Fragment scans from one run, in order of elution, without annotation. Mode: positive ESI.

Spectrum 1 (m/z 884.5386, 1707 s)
#1 797.6084[100]
#2 866.5208[39]
#3 699.6746[21]
#4 848.7052[10]
#5 666.3044[8]
#6 798.5171[7]
#7 852.6995[6]
#8 648.3839[6]
#9 867.4084[5]
#10 838.6672[5]
#11 624.6281[5]
#12 796.7325[4]
#13 854.6125[4]
#14 828.3748[4]

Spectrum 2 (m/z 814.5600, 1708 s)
#1 629.5979[100]
#2 714.4976[31]
#3 796.5714[24]
#4 673.5564[20]
#5 674.4999[10]
#6 184.0044[5]
#7 628.6820[5]
#8 655.6023[5]
#9 627.6366[3]
#10 778.5963[3]
#11 630.2147[3]

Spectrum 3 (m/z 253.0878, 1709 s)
#1 235.1677[100]
#2 211.0445[77]
#3 195.0671[65]
#4 217.1734[23]
#5 193.1284[23]
#6 169.1759[13]
#7 175.1758[7]
#8 197.1852[6]
#9 151.1837[5]
#10 236.1143[5]
#11 123.1660[5]
#12 139.0841[4]
#13 177.0806[4]
#14 147.0980[4]

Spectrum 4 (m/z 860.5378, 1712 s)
#1 184.0721[100]
#2 207.9968[87]
#3 773.5024[35]
#4 675.5214[20]
#5 120.9656[16]
#6 677.4706[16]
#7 653.5448[14]
#8 185.0757[11]
#9 719.4727[6]
#10 443.2532[5]
#11 341.3012[5]
#12 627.6208[4]
#13 305.3000[4]
#14 766.0895[4]

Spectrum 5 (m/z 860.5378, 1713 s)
#1 675.6322[100]
#2 842.6190[87]
#3 773.6315[47]
#4 801.5906[16]
#5 824.6890[16]
#6 719.6208[14]
#7 843.6005[13]
#8 657.6507[13]
#9 653.6783[11]
#10 762.6074[8]
#11 828.6965[8]
#12 207.8733[7]
#13 755.6661[7]
#14 817.5804[5]

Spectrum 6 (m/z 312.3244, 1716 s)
#1 294.2457[100]
#2 295.2142[35]
#3 267.2206[30]
#4 183.1415[19]
#5 276.2828[12]
#6 226.9727[12]
#7 254.2014[11]
#8 252.2121[11]
#9 270.2356[7]
#10 268.1729[6]
#11 239.3022[6]
#12 238.2350[5]
#13 197.2498[5]
#14 234.2711[5]

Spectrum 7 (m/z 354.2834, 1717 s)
#1 103.0421[100]
#2 175.0894[73]
#3 337.2521[35]
#4 309.2224[3]
#5 88.0914[3]
#6 266.9787[2]

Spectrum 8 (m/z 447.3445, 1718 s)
#1 289.0461[100]
#2 141.0263[69]
#3 431.0695[54]
#4 307.1428[37]
#5 429.3688[29]
#6 391.1507[23]
#7 99.0655[15]
#8 430.3111[10]
#9 148.9817[7]
#10 417.1829[6]
#11 389.1640[6]
#12 387.2918[6]
#13 384.2424[5]
#14 411.4684[3]

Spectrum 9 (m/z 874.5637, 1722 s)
#1 689.7540[100]
#2 856.6188[93]
#3 787.5231[38]
#4 815.8014[20]
#5 842.7085[17]
#6 838.5992[17]
#7 857.6782[10]
#8 662.5609[9]
#9 524.4547[9]
#10 824.7083[9]
#11 733.6956[8]
#12 816.7106[8]
#13 814.9614[7]
#14 800.6356[7]

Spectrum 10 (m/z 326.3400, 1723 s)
#1 250.9790[100]
#2 308.1721[47]
#3 309.2538[27]
#4 281.1441[25]
#5 284.2403[16]
#6 174.9839[14]
#7 163.1633[9]
#8 267.2478[8]
#9 268.3045[8]
#10 280.2220[5]
#11 290.2826[5]
#12 291.1922[5]
#13 266.2242[4]
#14 183.0846[4]

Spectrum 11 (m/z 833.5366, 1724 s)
#1 163.1109[100]
#2 219.1731[73]
#3 107.0487[68]
#4 498.2213[26]
#5 184.0723[26]
#6 486.2204[26]
#7 213.0894[16]
#8 592.2609[15]
#9 380.1792[12]
#10 546.2554[6]
#11 746.4738[6]
#12 355.0683[6]
#13 356.0682[4]
#14 745.4721[4]

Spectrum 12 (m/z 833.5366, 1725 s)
#1 648.3043[100]
#2 592.2899[86]
#3 704.3268[36]
#4 747.5594[9]
#5 355.1007[7]
#6 815.7411[7]
#7 746.5964[6]
#8 356.0695[5]
#9 770.6556[5]
#10 649.5906[5]
#11 592.8931[4]
#12 736.6064[3]
#13 647.0213[3]
#14 816.6534[3]

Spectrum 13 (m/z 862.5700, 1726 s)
#1 593.3163[100]
#2 677.6953[72]
#3 592.2791[70]
#4 775.5692[67]
#5 844.5986[40]
#6 655.7129[18]
#7 207.9474[17]
#8 788.4352[16]
#9 721.6227[15]
#10 771.5831[14]
#11 649.2903[13]
#12 219.0791[12]
#13 803.6151[11]
#14 509.3762[10]

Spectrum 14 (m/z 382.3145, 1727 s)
#1 103.0475[100]
#2 174.9936[53]
#3 364.3212[42]
#4 337.2220[27]
#5 365.3071[21]
#6 323.2561[17]
#7 322.2637[8]
#8 336.3716[8]
#9 308.1390[5]
#10 346.3564[4]
#11 297.0160[3]
#12 307.3442[3]
#13 325.2087[3]
#14 262.2792[3]

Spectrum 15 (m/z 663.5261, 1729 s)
#1 607.4496[100]
#2 645.5931[31]
#3 631.4838[29]
#4 605.4456[17]
#5 551.4209[15]
#6 603.4639[10]
#7 565.5917[8]
#8 618.2180[8]
#9 573.6024[7]
#10 646.4138[7]
#11 589.5808[6]
#12 299.1885[5]
#13 630.8478[5]
#14 619.3428[5]

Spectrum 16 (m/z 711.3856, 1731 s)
#1 653.4147[100]
#2 693.7426[12]
#3 613.6334[8]
#4 692.9790[6]
#5 587.6144[6]
#6 637.3969[5]
#7 666.5321[4]
#8 526.4788[3]
#9 654.3383[3]
#10 495.0620[3]
#11 667.5504[3]
#12 411.4822[3]
#13 491.4066[2]
#14 461.3251[2]

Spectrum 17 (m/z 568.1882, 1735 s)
#1 519.1658[100]
#2 371.1214[38]
#3 523.3190[12]
#4 550.6024[9]
#5 505.4587[5]
#6 549.7270[4]
#7 503.2195[3]
#8 551.5658[3]
#9 508.3380[2]
#10 463.3878[2]
#11 524.1238[2]

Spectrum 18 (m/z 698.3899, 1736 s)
#1 557.4391[100]
#2 680.4983[46]
#3 653.4587[34]
#4 600.5675[34]
#5 681.3918[27]
#6 513.4448[14]
#7 221.1059[14]
#8 574.5387[12]
#9 227.1903[11]
#10 369.1017[10]
#11 635.5876[9]
#12 638.6038[7]
#13 654.3702[7]
#14 313.2432[7]

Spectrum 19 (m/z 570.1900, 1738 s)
#1 521.1827[100]
#2 373.1680[34]
#3 553.4338[11]
#4 372.2136[10]
#5 552.4222[9]
#6 371.2155[7]
#7 525.6194[4]
#8 519.9714[3]
#9 526.8325[3]
#10 507.2202[2]

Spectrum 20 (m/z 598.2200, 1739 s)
#1 521.1522[100]
#2 373.0796[33]
#3 371.0765[11]
#4 372.1027[10]
#5 520.3336[10]
#6 505.1564[7]
#7 521.7842[5]
#8 447.1422[3]
#9 357.0498[3]
#10 535.3683[2]
#11 283.0480[2]

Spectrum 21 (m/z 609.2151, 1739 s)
#1 591.4979[100]
#2 590.5005[53]
#3 592.5051[29]
#4 563.4948[22]
#5 549.4281[16]
#6 564.4202[16]
#7 435.1696[13]
#8 533.4142[13]
#9 545.5696[11]
#10 535.3900[10]
#11 393.3577[10]
#12 548.6636[10]
#13 551.5279[9]
#14 527.3466[9]

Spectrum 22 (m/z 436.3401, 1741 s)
#1 100.1117[100]
#2 149.0226[38]
#3 98.9838[25]
#4 167.0330[6]
#5 210.9489[5]
#6 436.3412[5]
#7 97.0643[4]
#8 354.3725[4]
#9 98.1219[4]
#10 155.9540[3]
#11 380.2239[3]
#12 323.2028[3]
#13 181.1700[3]

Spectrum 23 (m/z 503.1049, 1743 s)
#1 149.0441[100]
#2 299.0602[78]
#3 281.0497[60]
#4 344.9745[46]
#5 415.0346[39]
#6 167.0545[22]
#7 221.0833[20]
#8 359.0267[17]
#9 326.9636[12]
#10 341.0158[12]
#11 239.0934[9]
#12 147.0648[7]

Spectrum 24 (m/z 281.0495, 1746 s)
#1 263.2115[100]
#2 245.1527[19]
#3 221.2567[13]
#4 235.2540[10]
#5 239.1996[10]
#6 253.1100[6]
#7 165.0952[5]
#8 151.1398[5]
#9 223.1617[5]
#10 169.1324[5]
#11 167.1543[5]
#12 123.0993[4]
#13 205.2250[4]
#14 207.0974[4]

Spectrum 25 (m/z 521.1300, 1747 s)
#1 505.0743[100]
#2 283.0677[30]
#3 281.0742[24]
#4 282.0302[12]
#5 502.4402[10]
#6 503.4357[8]
#7 505.7112[4]

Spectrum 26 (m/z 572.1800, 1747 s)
#1 523.1183[100]
#2 554.4199[34]
#3 555.4299[14]
#4 375.1727[13]
#5 374.1239[9]
#6 491.1636[9]
#7 373.2154[9]
#8 522.2421[8]
#9 509.3513[7]
#10 527.5538[5]
#11 412.9931[4]
#12 536.3206[4]
#13 514.3217[4]
#14 512.3773[3]

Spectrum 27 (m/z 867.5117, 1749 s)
#1 849.6628[100]
#2 385.4058[94]
#3 682.6993[91]
#4 506.3430[58]
#5 832.6327[56]
#6 482.2752[41]
#7 483.3539[34]
#8 505.3459[32]
#9 507.3384[31]
#10 695.6200[30]
#11 481.3412[20]
#12 809.6793[19]
#13 831.6786[18]
#14 782.6460[16]

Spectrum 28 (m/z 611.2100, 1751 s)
#1 356.0680[100]
#2 355.0677[63]
#3 285.0085[35]
#4 221.0829[32]
#5 286.0087[28]
#6 149.0443[24]
#7 222.0848[19]
#8 239.0939[15]
#9 299.0627[13]
#10 416.0351[10]
#11 282.0507[10]
#12 300.0599[10]
#13 281.0475[10]
#14 400.9887[9]

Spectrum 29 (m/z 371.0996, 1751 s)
#1 195.0348[100]
#2 116.9675[23]
#3 285.0081[20]
#4 355.0679[11]
#5 268.9482[8]
#6 310.9951[6]
#7 329.0056[5]
#8 266.9973[3]
#9 353.0417[2]
#10 159.0139[2]
#11 118.9830[2]
#12 192.8963[2]

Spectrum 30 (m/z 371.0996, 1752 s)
#1 355.0955[100]
#2 329.0430[13]
#3 259.1653[11]
#4 355.7964[6]
#5 353.1634[4]
#6 195.0421[3]
#7 129.0217[3]
#8 241.0928[3]
#9 147.0860[2]
#10 311.1463[2]

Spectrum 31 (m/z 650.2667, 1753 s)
#1 605.4788[100]
#2 632.5165[69]
#3 587.4048[34]
#4 299.2477[33]
#5 590.3874[25]
#6 465.4119[19]
#7 573.4139[18]
#8 239.2045[17]
#9 569.6017[16]
#10 631.7180[16]
#11 592.3209[15]
#12 633.3879[14]
#13 519.1771[14]
#14 207.1412[14]

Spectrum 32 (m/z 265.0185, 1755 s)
#1 247.1806[100]
#2 223.2122[14]
#3 207.1379[12]
#4 123.0924[9]
#5 219.2332[8]
#6 195.1560[8]
#7 229.2328[7]
#8 177.0421[7]
#9 187.1966[7]
#10 151.1194[6]
#11 248.0656[6]
#12 209.1959[6]
#13 189.1898[5]
#14 246.2736[5]

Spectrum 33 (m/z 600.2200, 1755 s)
#1 523.1263[100]
#2 373.1023[20]
#3 375.1020[20]
#4 522.1505[11]
#5 374.0924[11]
#6 507.1271[7]
#7 583.5135[5]
#8 582.5296[4]
#9 372.3205[3]
#10 537.5177[3]
#11 283.1159[2]
#12 371.1283[2]

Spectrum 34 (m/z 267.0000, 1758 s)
#1 249.1963[100]
#2 211.0670[27]
#3 231.2450[27]
#4 239.1643[17]
#5 221.2169[14]
#6 123.0438[12]
#7 169.0776[12]
#8 209.0590[10]
#9 225.1187[10]
#10 193.1671[8]
#11 224.2130[8]
#12 165.0254[7]
#13 250.1990[6]
#14 207.2084[6]

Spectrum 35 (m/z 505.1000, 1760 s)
#1 149.0441[100]
#2 346.9724[45]
#3 301.0573[45]
#4 299.0602[39]
#5 283.0465[35]
#6 281.0497[34]
#7 417.0321[32]
#8 151.0407[32]
#9 167.0544[26]
#10 300.0605[18]
#11 344.9739[16]
#12 361.0241[15]
#13 150.0433[13]
#14 221.0834[13]

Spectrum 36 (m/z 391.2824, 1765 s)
#1 148.9512[100]
#2 279.0863[99]
#3 113.0882[34]
#4 260.9530[22]
#5 166.9547[21]
#6 373.3063[6]
#7 275.2347[4]
#8 247.0100[3]
#9 233.1488[3]
#10 279.9813[3]

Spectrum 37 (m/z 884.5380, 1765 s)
#1 797.5005[100]
#2 184.0722[48]
#3 513.2303[11]
#4 465.2348[9]
#5 195.0255[6]
#6 787.9103[5]
#7 634.5351[5]
#8 807.0098[5]
#9 134.1138[5]
#10 330.2542[5]
#11 484.3569[5]
#12 862.2808[4]
#13 718.6144[4]
#14 247.9738[4]

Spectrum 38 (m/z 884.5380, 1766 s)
#1 797.5680[100]
#2 866.6326[33]
#3 699.6227[21]
#4 624.6357[8]
#5 852.6462[5]
#6 825.7183[5]
#7 798.3187[5]
#8 867.5549[5]
#9 808.6768[4]
#10 848.6426[4]
#11 826.6782[4]
#12 681.5953[3]
#13 761.6219[3]
#14 685.4275[2]

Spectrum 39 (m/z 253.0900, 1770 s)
#1 235.1707[100]
#2 210.9904[59]
#3 195.0106[53]
#4 59.0915[29]
#5 217.1729[18]
#6 192.9826[15]
#7 207.1640[11]
#8 197.1683[6]
#9 168.9301[5]
#10 175.0853[5]
#11 225.2137[5]
#12 179.1140[5]
#13 123.0481[4]
#14 137.0729[4]

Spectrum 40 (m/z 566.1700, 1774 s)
#1 184.0724[100]
#2 104.1066[41]
#3 548.4094[11]
#4 100.1113[5]
#5 173.0201[3]
#6 392.2964[3]
#7 507.6992[3]
#8 468.9510[3]
#9 342.2743[3]
#10 125.1453[3]
#11 264.2304[3]
#12 142.1203[3]
#13 93.1076[3]

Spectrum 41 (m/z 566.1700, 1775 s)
#1 548.3790[100]
#2 521.2896[30]
#3 183.9458[16]
#4 549.3529[13]
#5 503.4866[10]
#6 547.5417[7]
#7 372.1274[7]
#8 371.0454[5]
#9 520.5891[5]
#10 425.3701[4]
#11 468.3481[4]
#12 299.0572[4]
#13 281.0854[3]
#14 478.3509[3]

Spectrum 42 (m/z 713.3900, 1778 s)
#1 695.6093[100]
#2 615.6202[68]
#3 655.4919[57]
#4 654.2500[47]
#5 572.5164[45]
#6 696.8650[26]
#7 463.4159[26]
#8 553.4773[24]
#9 612.8949[20]
#10 367.3076[18]
#11 626.4030[17]
#12 589.5197[16]
#13 389.2656[15]
#14 650.6986[14]

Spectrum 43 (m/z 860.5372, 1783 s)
#1 675.5995[100]
#2 842.5854[89]
#3 773.5293[56]
#4 653.6449[21]
#5 824.6342[18]
#6 801.5796[16]
#7 843.5298[12]
#8 828.5405[11]
#9 207.9664[11]
#10 657.5486[8]
#11 719.6478[8]
#12 720.4915[7]
#13 755.4741[7]
#14 674.4659[6]

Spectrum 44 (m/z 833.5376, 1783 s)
#1 184.0722[100]
#2 219.1730[60]
#3 746.4777[19]
#4 355.0679[17]
#5 356.0692[11]
#6 221.0832[9]
#7 185.0751[9]
#8 195.1004[8]
#9 299.0616[7]
#10 149.0442[7]
#11 285.0073[6]
#12 745.4609[5]
#13 281.0499[5]
#14 650.5563[4]

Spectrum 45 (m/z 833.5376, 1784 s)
#1 747.5021[100]
#2 648.5514[70]
#3 355.0267[47]
#4 815.5597[35]
#5 356.0178[35]
#6 649.5387[32]
#7 704.4285[30]
#8 760.4893[29]
#9 219.1261[28]
#10 746.6151[28]
#11 816.4794[20]
#12 683.4873[19]
#13 736.6383[18]
#14 774.6719[18]

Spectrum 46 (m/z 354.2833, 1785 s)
#1 103.0422[100]
#2 175.0494[68]
#3 337.2325[29]
#4 309.2670[4]
#5 267.0346[3]

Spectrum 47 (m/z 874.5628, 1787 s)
#1 689.6986[100]
#2 856.6815[100]
#3 702.4855[74]
#4 824.6970[41]
#5 842.7057[35]
#6 756.7041[21]
#7 787.5042[18]
#8 815.5399[16]
#9 806.6416[15]
#10 838.7052[14]
#11 183.9950[9]
#12 733.6825[7]
#13 590.1169[7]
#14 857.7102[7]

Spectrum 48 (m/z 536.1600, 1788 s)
#1 299.0602[100]
#2 281.0496[75]
#3 415.0344[59]
#4 149.0440[46]
#5 359.0268[14]
#6 344.9745[14]
#7 221.0829[12]
#8 503.1042[10]
#9 167.0544[10]
#10 223.0623[10]
#11 341.0164[9]
#12 239.0935[5]
#13 147.0648[4]
#14 297.0808[3]

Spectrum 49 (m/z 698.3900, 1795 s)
#1 557.4589[100]
#2 680.6594[95]
#3 653.3777[85]
#4 600.5930[32]
#5 635.5772[27]
#6 574.5504[18]
#7 221.1554[16]
#8 513.4461[16]
#9 681.5037[16]
#10 617.5989[14]
#11 563.5681[13]
#12 393.3727[11]
#13 638.3682[11]
#14 313.2558[11]

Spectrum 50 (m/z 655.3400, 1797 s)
#1 655.3392[100]
#2 448.1711[86]
#3 449.1732[86]
#4 117.0095[75]
#5 392.1090[52]
#6 354.1893[51]
#7 355.1922[49]
#8 245.0924[43]
#9 393.1108[38]
#10 447.1675[37]
#11 384.1996[35]
#12 353.1861[33]
#13 246.0958[31]
#14 385.2029[30]

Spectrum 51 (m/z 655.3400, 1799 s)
#1 449.1661[100]
#2 448.1907[90]
#3 447.2200[34]
#4 392.1819[22]
#5 393.1086[16]
#6 391.0958[11]
#7 354.1945[8]
#8 599.3387[8]
#9 355.2107[5]
#10 353.2935[3]
#11 625.4479[3]
#12 384.2224[3]
#13 402.2788[3]
#14 637.5279[3]

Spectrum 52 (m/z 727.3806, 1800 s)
#1 669.3450[100]
#2 654.3739[36]
#3 629.5609[30]
#4 709.5862[13]
#5 607.6113[6]
#6 667.5964[4]
#7 586.5016[4]
#8 628.3561[4]
#9 670.2162[3]
#10 635.6803[3]
#11 642.5428[3]
#12 337.3921[3]
#13 671.0868[2]
#14 684.5674[2]

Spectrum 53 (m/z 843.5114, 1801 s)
#1 184.0722[100]
#2 506.2342[26]
#3 458.2355[24]
#4 120.9657[19]
#5 507.2334[19]
#6 457.2301[17]
#7 459.2339[13]
#8 338.2753[12]
#9 385.2713[11]
#10 386.2764[10]
#11 337.2757[9]
#12 407.2609[8]
#13 317.6686[8]
#14 408.2576[8]

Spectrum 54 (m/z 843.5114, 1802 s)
#1 825.6256[100]
#2 658.5950[70]
#3 506.2986[29]
#4 702.6243[26]
#5 507.2789[22]
#6 458.3539[21]
#7 671.6959[17]
#8 457.2200[17]
#9 657.6858[16]
#10 505.3278[14]
#11 385.3039[13]
#12 459.2534[10]
#13 184.0208[8]
#14 361.3067[8]

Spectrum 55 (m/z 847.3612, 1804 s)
#1 184.0723[100]
#2 577.2234[77]
#3 195.0349[58]
#4 717.2550[44]
#5 595.2336[41]
#6 829.3574[20]
#7 847.3563[17]
#8 547.2112[13]
#9 715.2493[12]
#10 245.0923[11]
#11 185.0753[10]
#12 653.3248[10]
#13 116.9674[10]
#14 369.1785[9]

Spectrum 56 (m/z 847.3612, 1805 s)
#1 829.6216[100]
#2 577.2567[91]
#3 717.2426[64]
#4 662.6982[49]
#5 595.2980[47]
#6 653.4026[35]
#7 815.6140[33]
#8 497.4277[27]
#9 195.0128[25]
#10 797.6649[23]
#11 706.4187[21]
#12 641.2160[21]
#13 496.4211[20]
#14 789.6271[18]

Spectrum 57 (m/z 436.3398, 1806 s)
#1 100.1117[100]
#2 149.0224[35]
#3 98.9837[25]
#4 251.0450[5]
#5 282.9637[4]
#6 237.8058[4]
#7 149.1317[3]
#8 157.1048[3]
#9 95.9380[3]
#10 235.9449[3]
#11 300.8408[3]
#12 277.9694[3]
#13 203.8610[3]
#14 209.9106[3]

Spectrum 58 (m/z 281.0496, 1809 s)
#1 263.1871[100]
#2 245.2469[16]
#3 221.0914[12]
#4 235.2374[11]
#5 264.1655[11]
#6 223.1704[9]
#7 262.2220[7]
#8 123.1475[7]
#9 137.0877[6]
#10 155.1337[6]
#11 207.1637[5]
#12 253.2103[5]
#13 217.1492[4]
#14 167.1878[4]

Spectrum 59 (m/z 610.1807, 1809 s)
#1 355.0677[100]
#2 285.0079[30]
#3 221.0829[28]
#4 299.0600[20]
#5 149.0439[16]
#6 281.0497[15]
#7 239.0932[14]
#8 400.9825[12]
#9 415.0339[8]
#10 418.9921[7]
#11 344.9735[5]
#12 266.9973[4]
#13 167.0542[4]
#14 225.0408[3]

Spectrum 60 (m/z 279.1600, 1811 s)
#1 205.0348[100]
#2 261.1920[30]
#3 148.9614[19]
#4 167.0632[8]
#5 223.0757[5]
#6 221.1926[3]
#7 237.1095[3]
#8 169.1245[2]
#9 151.1740[2]

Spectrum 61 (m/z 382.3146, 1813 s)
#1 103.0313[100]
#2 175.0891[61]
#3 364.3991[36]
#4 337.2444[35]
#5 365.3629[13]
#6 322.3262[10]
#7 324.1890[8]
#8 346.3199[8]
#9 323.2283[7]
#10 308.3216[4]
#11 327.0295[4]
#12 319.3570[4]
#13 339.0515[3]
#14 347.2876[3]

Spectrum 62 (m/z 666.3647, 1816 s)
#1 621.3072[100]
#2 509.1824[40]
#3 565.2452[13]
#4 335.1752[10]
#5 279.1132[9]
#6 453.1203[9]
#7 271.2044[7]
#8 433.1516[6]
#9 223.0506[4]
#10 215.1418[3]

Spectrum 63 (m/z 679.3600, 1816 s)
#1 661.5433[100]
#2 621.3002[37]
#3 662.3840[31]
#4 660.4401[30]
#5 606.6960[18]
#6 643.4443[17]
#7 461.3770[15]
#8 634.3075[13]
#9 622.2628[13]
#10 183.9697[11]
#11 633.5697[11]
#12 451.3191[11]
#13 531.4500[10]
#14 631.5931[10]

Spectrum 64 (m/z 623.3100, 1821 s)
#1 623.3135[100]
#2 434.1555[46]
#3 433.1518[27]
#4 435.1578[18]
#5 147.1161[9]
#6 244.9964[8]
#7 378.0929[6]
#8 377.0896[6]
#9 148.1194[5]
#10 295.1075[3]
#11 321.0271[3]
#12 296.1116[3]
#13 322.0312[3]
#14 239.0457[3]

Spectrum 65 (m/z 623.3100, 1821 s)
#1 434.2026[100]
#2 433.2156[66]
#3 435.1836[23]
#4 566.3351[22]
#5 510.2523[17]
#6 567.3274[11]
#7 377.1022[11]
#8 378.1295[10]
#9 454.1674[7]
#10 352.2343[7]
#11 509.2666[6]
#12 511.2277[6]
#13 351.2077[5]
#14 295.2070[5]

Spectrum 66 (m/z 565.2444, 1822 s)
#1 509.1750[100]
#2 335.1530[17]
#3 271.1669[10]
#4 453.1187[7]
#5 279.0692[6]
#6 215.0719[4]
#7 509.8310[4]
#8 241.1464[3]

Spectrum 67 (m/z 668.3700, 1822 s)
#1 623.3138[100]
#2 511.1888[27]
#3 510.1849[16]
#4 622.3096[11]
#5 567.2503[10]
#6 280.1170[5]
#7 336.1789[5]
#8 455.1259[4]
#9 509.1829[4]
#10 279.1143[3]
#11 454.1260[3]
#12 272.2080[3]
#13 337.1822[3]
#14 566.2480[2]

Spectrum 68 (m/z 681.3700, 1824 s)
#1 622.3569[100]
#2 621.4048[48]
#3 663.5737[33]
#4 496.4514[17]
#5 262.2674[16]
#6 662.5208[12]
#7 623.5655[9]
#8 341.3463[8]
#9 618.6974[8]
#10 617.5398[6]
#11 501.4463[6]
#12 397.3033[5]
#13 625.3573[5]
#14 599.5355[5]

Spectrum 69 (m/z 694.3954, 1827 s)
#1 621.3693[100]
#2 676.6376[26]
#3 622.3452[21]
#4 509.5235[17]
#5 551.5787[9]
#6 677.6697[7]
#7 631.6340[7]
#8 579.6500[6]
#9 675.4387[6]
#10 596.5264[4]
#11 638.3577[4]
#12 417.3149[4]
#13 636.4126[4]
#14 609.2468[4]

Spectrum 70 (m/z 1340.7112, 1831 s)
#1 720.3785[100]
#2 719.3640[57]
#3 1322.9302[12]
#4 1034.0248[8]
#5 1249.8365[8]
#6 935.3846[6]
#7 1311.3693[6]
#8 617.4859[6]
#9 1200.8447[5]
#10 660.3201[4]
#11 1224.8217[4]
#12 1268.8994[4]
#13 603.3785[4]
#14 1216.9958[4]

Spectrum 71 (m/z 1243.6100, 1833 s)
#1 622.3458[100]
#2 621.3609[44]
#3 623.3777[39]
#4 565.4895[5]
#5 545.5016[5]
#6 1014.7190[4]
#7 888.9974[3]
#8 1142.3746[3]
#9 1211.8317[2]
#10 725.6271[2]

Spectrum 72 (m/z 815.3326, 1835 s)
#1 195.0347[100]
#2 184.0721[84]
#3 116.9674[40]
#4 185.0758[4]
#5 630.5490[4]
#6 134.9769[3]

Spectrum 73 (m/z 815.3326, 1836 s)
#1 194.9368[100]
#2 630.5828[48]
#3 629.5889[35]
#4 184.0153[16]
#5 796.5886[11]
#6 674.6158[8]
#7 797.5485[8]
#8 673.6311[6]
#9 461.2652[6]
#10 634.5022[5]
#11 628.5825[3]
#12 675.5565[3]
#13 771.6007[2]
#14 716.6632[2]

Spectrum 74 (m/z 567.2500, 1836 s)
#1 567.2500[100]
#2 511.1880[55]
#3 455.1264[15]
#4 280.1161[13]
#5 510.1853[13]
#6 272.2076[12]
#7 216.1454[11]
#8 273.2107[11]
#9 281.1194[10]
#10 215.1421[9]
#11 223.0508[8]
#12 279.1129[8]
#13 454.1244[8]
#14 224.0541[7]

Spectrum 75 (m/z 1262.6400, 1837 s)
#1 951.9656[100]
#2 952.5720[75]
#3 950.9753[45]
#4 777.6730[34]
#5 1099.6589[27]
#6 641.8020[24]
#7 1244.8268[15]
#8 496.4549[13]
#9 793.2070[8]
#10 520.2798[6]
#11 543.3051[4]

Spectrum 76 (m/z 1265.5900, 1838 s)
#1 644.3243[100]
#2 643.3082[62]
#3 645.3236[59]

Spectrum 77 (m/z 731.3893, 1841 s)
#1 183.9792[100]
#2 713.4197[66]
#3 481.2848[45]
#4 633.5028[37]
#5 621.3389[19]
#6 546.5106[18]
#7 714.4198[14]
#8 367.2820[12]
#9 590.4862[12]
#10 368.3197[12]
#11 671.5890[12]
#12 699.2688[11]
#13 695.6005[10]
#14 646.3226[10]

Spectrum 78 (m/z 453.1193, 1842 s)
#1 223.0510[100]
#2 453.1209[56]
#3 397.0588[48]
#4 241.0615[30]
#5 279.1137[11]
#6 297.1241[6]
#7 159.0799[6]
#8 175.0149[5]
#9 143.0851[4]
#10 205.0404[3]
#11 141.0694[2]
#12 239.0461[2]

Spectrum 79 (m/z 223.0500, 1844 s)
#1 205.0034[100]
#2 159.0464[30]
#3 176.9796[24]
#4 206.9787[10]
#5 143.0077[8]
#6 157.0822[7]
#7 183.0089[6]
#8 195.1312[6]
#9 141.1132[5]
#10 165.1081[4]
#11 187.1198[4]
#12 179.1009[3]
#13 167.0613[2]

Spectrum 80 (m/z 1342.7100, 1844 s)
#1 722.3491[100]
#2 721.3537[63]
#3 1299.0326[52]
#4 723.6125[30]
#5 1258.0262[27]
#6 720.3781[25]
#7 1324.5537[24]
#8 1307.0470[23]
#9 719.3795[19]
#10 1098.8751[15]
#11 1048.5005[15]
#12 841.0428[11]
#13 1020.6416[11]
#14 1159.5452[11]

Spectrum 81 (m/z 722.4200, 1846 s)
#1 623.3225[100]
#2 622.3231[40]
#3 704.4719[19]
#4 621.3925[12]
#5 537.4738[9]
#6 705.5366[8]
#7 359.2311[7]
#8 184.0597[4]
#9 581.5615[4]
#10 624.3622[4]
#11 677.5372[3]
#12 694.6615[2]

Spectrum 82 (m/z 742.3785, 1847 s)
#1 599.2496[100]
#2 655.3115[86]
#3 184.0722[53]
#4 543.1876[35]
#5 369.1797[11]
#6 684.2297[11]
#7 509.1613[7]
#8 683.2203[6]
#9 313.1194[5]
#10 644.5337[5]
#11 685.2326[4]
#12 617.2197[4]
#13 541.6390[4]
#14 156.1018[3]

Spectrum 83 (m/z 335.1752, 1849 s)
#1 279.1545[100]
#2 243.1850[42]
#3 271.2325[38]
#4 223.0952[23]
#5 277.1764[9]
#6 281.1564[8]
#7 215.1409[8]
#8 213.1527[7]
#9 205.0487[4]
#10 317.3016[4]
#11 305.1758[3]
#12 193.0450[3]
#13 231.1485[2]
#14 253.1925[2]

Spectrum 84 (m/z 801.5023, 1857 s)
#1 184.0721[100]
#2 337.2713[43]
#3 801.5027[33]
#4 643.2883[15]
#5 385.2714[13]
#6 311.2352[12]
#7 155.0093[11]
#8 573.4611[7]
#9 293.2260[7]
#10 269.2244[5]
#11 95.0847[5]
#12 339.2895[4]
#13 647.4907[4]
#14 98.9838[4]

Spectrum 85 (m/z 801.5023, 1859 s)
#1 783.5941[100]
#2 337.2632[44]
#3 385.3013[37]
#4 643.3780[21]
#5 184.0272[17]
#6 745.5983[14]
#7 660.5801[14]
#8 727.6243[11]
#9 465.3480[10]
#10 311.2645[9]
#11 709.5774[8]
#12 647.5621[8]
#13 782.7482[7]
#14 784.5107[7]

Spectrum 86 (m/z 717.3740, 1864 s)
#1 619.5876[100]
#2 699.4825[83]
#3 532.5305[34]
#4 659.4670[26]
#5 433.2314[19]
#6 576.5864[17]
#7 629.7673[16]
#8 658.6733[15]
#9 672.3774[14]
#10 681.6102[14]
#11 673.6285[12]
#12 587.3346[12]
#13 687.6167[12]
#14 601.4844[11]

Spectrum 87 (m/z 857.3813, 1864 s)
#1 770.4725[100]
#2 184.0721[71]
#3 486.2028[32]
#4 369.1813[29]
#5 485.2018[28]
#6 465.2316[28]
#7 466.2357[16]
#8 769.4691[12]
#9 745.3555[10]
#10 455.1803[10]
#11 503.1898[10]
#12 473.1898[10]
#13 509.1678[9]
#14 124.9369[9]

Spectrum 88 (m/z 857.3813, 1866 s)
#1 770.5087[100]
#2 801.4485[45]
#3 839.6757[30]
#4 672.5416[27]
#5 769.5720[23]
#6 503.2041[15]
#7 807.5295[14]
#8 716.6437[8]
#9 597.5009[8]
#10 772.6078[7]
#11 473.2446[6]
#12 821.5736[6]
#13 789.5391[6]
#14 797.7389[6]

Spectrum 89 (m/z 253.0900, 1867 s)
#1 235.1311[100]
#2 210.9743[75]
#3 194.9973[54]
#4 217.1563[18]
#5 207.1767[11]
#6 192.9723[11]
#7 169.0947[8]
#8 137.1159[7]
#9 225.2101[6]
#10 177.1197[5]
#11 197.1165[5]
#12 236.1916[5]
#13 113.1502[5]
#14 111.1455[4]

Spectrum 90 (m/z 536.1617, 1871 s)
#1 299.0603[100]
#2 281.0498[74]
#3 149.0441[57]
#4 415.0346[46]
#5 344.9745[23]
#6 359.0270[16]
#7 221.0831[12]
#8 167.0544[12]
#9 223.0623[11]
#10 341.0163[9]
#11 239.0931[6]
#12 326.9633[5]
#13 225.0415[4]
#14 147.0650[4]

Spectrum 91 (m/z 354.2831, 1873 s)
#1 103.0376[100]
#2 175.0448[77]
#3 337.2504[34]
#4 336.4118[10]
#5 309.1388[3]

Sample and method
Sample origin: Mus musculus
MS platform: LTQ Orbitrap Velos
Study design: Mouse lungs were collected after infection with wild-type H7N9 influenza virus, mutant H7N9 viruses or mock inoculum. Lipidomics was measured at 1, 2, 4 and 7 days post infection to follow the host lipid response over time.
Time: 7 days
Method: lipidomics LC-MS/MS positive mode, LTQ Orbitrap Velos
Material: lung
Study: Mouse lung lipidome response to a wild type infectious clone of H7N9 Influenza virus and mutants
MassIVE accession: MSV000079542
